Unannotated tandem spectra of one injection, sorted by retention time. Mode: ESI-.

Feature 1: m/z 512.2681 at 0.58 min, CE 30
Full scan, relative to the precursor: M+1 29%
Peak m/z	relative abundance
512.2687	1.000

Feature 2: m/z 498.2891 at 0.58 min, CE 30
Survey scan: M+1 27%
Peak m/z	relative abundance
498.2895	1.000
227.0675	0.006

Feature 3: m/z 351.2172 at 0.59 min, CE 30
Peak m/z	relative abundance
273.1949	1.000
351.2176	0.274
269.0456	0.097
255.2330	0.055
271.0510	0.040
269.2125	0.028
305.1851	0.025
96.9590	0.025
307.1845	0.024
307.2278	0.023
59.0128	0.023

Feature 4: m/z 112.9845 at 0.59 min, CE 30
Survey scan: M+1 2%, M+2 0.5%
Peak m/z	relative abundance
68.9947	1.000
112.9845	0.063

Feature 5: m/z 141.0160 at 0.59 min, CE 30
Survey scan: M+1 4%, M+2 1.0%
Peak m/z	relative abundance
59.0127	1.000
141.0198	0.050

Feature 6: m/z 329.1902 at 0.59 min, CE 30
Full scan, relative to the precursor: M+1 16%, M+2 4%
Peak m/z	relative abundance
329.1907	1.000
251.2121	0.281
228.8237	0.134
63.9613	0.112
207.7917	0.108
85.8805	0.102
187.9902	0.095
122.9617	0.081

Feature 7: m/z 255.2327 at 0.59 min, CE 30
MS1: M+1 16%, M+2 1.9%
Peak m/z	relative abundance
255.2327	1.000
172.9570	0.006

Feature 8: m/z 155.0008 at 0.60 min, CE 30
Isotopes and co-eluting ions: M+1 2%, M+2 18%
Peak m/z	relative abundance
59.0127	1.000
112.9846	0.394
60.9860	0.127
68.9947	0.102
58.9903	0.045

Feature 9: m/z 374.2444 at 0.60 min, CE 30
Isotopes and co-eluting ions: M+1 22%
Peak m/z	relative abundance
374.2448	1.000

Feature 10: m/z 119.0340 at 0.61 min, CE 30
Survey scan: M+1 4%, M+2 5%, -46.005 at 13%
Peak m/z	relative abundance
59.0128	1.000
66.9816	0.302
113.9977	0.274

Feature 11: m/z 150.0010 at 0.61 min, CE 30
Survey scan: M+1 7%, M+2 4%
Peak m/z	relative abundance
150.0010	1.000
105.9538	0.007

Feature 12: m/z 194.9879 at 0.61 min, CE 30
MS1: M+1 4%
Peak m/z	relative abundance
112.9846	1.000
101.0010	0.344
68.9946	0.232
59.0127	0.027
99.0053	0.022

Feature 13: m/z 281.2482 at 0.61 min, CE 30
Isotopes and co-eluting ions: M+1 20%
Peak m/z	relative abundance
281.2484	1.000
280.9431	0.006

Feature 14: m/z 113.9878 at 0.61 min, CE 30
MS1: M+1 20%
Peak m/z	relative abundance
68.9946	1.000
69.9980	0.962
113.9879	0.160

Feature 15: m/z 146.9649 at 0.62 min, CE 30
Peak m/z	relative abundance
61.9872	1.000
57.9746	0.115
146.9650	0.028

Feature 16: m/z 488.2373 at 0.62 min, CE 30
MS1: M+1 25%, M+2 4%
Peak m/z	relative abundance
112.9845	1.000
68.9946	0.396
61.9872	0.150

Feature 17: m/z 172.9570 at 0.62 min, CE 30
Peak m/z	relative abundance
154.9465	1.000
172.9571	0.161

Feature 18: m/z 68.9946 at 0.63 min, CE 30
Peak m/z	relative abundance
68.9947	1.000
51.0058	0.051
58.4502	0.011
64.4167	0.011
57.9771	0.010

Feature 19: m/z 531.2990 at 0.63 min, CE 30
Peak m/z	relative abundance
226.8788	1.000
112.9844	0.828
61.9871	0.439
520.2551	0.363
141.1828	0.360
387.0478	0.358
382.2042	0.354
122.9749	0.345
176.9685	0.328
63.9689	0.271

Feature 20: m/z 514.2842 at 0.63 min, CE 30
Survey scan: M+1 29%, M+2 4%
Peak m/z	relative abundance
514.2843	1.000
513.5358	0.005

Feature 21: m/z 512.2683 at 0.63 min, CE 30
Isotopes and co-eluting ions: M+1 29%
Peak m/z	relative abundance
512.2686	1.000

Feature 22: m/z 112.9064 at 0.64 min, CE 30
Peak m/z	relative abundance
68.9947	1.000

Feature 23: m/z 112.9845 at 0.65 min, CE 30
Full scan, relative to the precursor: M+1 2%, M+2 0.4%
Peak m/z	relative abundance
68.9947	1.000
112.9845	0.085

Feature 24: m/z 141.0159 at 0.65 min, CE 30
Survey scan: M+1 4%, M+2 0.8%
Peak m/z	relative abundance
59.0127	1.000
141.0197	0.070
95.0363	0.021
86.9350	0.021
80.0553	0.021

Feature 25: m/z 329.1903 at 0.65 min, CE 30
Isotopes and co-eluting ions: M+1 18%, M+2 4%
Peak m/z	relative abundance
329.1906	1.000
246.9400	0.763
268.9221	0.379
124.0063	0.375
251.2119	0.267
61.9872	0.266
314.8731	0.257
231.1122	0.132
300.0560	0.105
283.2023	0.097
131.1292	0.091
176.0174	0.091
149.9301	0.086
122.8373	0.082

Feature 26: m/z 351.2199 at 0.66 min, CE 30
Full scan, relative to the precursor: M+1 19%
Peak m/z	relative abundance
273.1947	1.000
255.2327	0.872
351.2179	0.604
269.0453	0.363
268.9220	0.227
271.0501	0.148
269.2121	0.088
274.8809	0.072
292.8911	0.051
269.2488	0.046
271.1084	0.037
307.1836	0.034
291.1951	0.026
59.0128	0.026

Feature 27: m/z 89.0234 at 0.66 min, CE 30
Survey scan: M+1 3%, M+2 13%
Peak m/z	relative abundance
89.0233	1.000
71.0127	0.032
87.0077	0.016
62.0024	0.007
56.0021	0.005

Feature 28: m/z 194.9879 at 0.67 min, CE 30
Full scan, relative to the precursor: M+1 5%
Peak m/z	relative abundance
112.9846	1.000
101.0010	0.344
68.9947	0.220
176.9286	0.084
59.0127	0.026
99.0053	0.021

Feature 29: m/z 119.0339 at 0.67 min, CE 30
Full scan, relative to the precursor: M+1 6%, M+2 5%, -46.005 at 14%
Peak m/z	relative abundance
61.9873	1.000
59.0128	0.495
101.9233	0.411

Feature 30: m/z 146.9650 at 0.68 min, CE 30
Peak m/z	relative abundance
61.9872	1.000
146.9650	0.025

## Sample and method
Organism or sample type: Mus musculus
Instrument: Thermo Q Exactive HF-X Orbitrap
Treatment: fed (control)
Genotype: wild type
Material: Liver
Method: HILIC negative mode
Extract: acetonitrile/methanol/water 4/4/2
Sample: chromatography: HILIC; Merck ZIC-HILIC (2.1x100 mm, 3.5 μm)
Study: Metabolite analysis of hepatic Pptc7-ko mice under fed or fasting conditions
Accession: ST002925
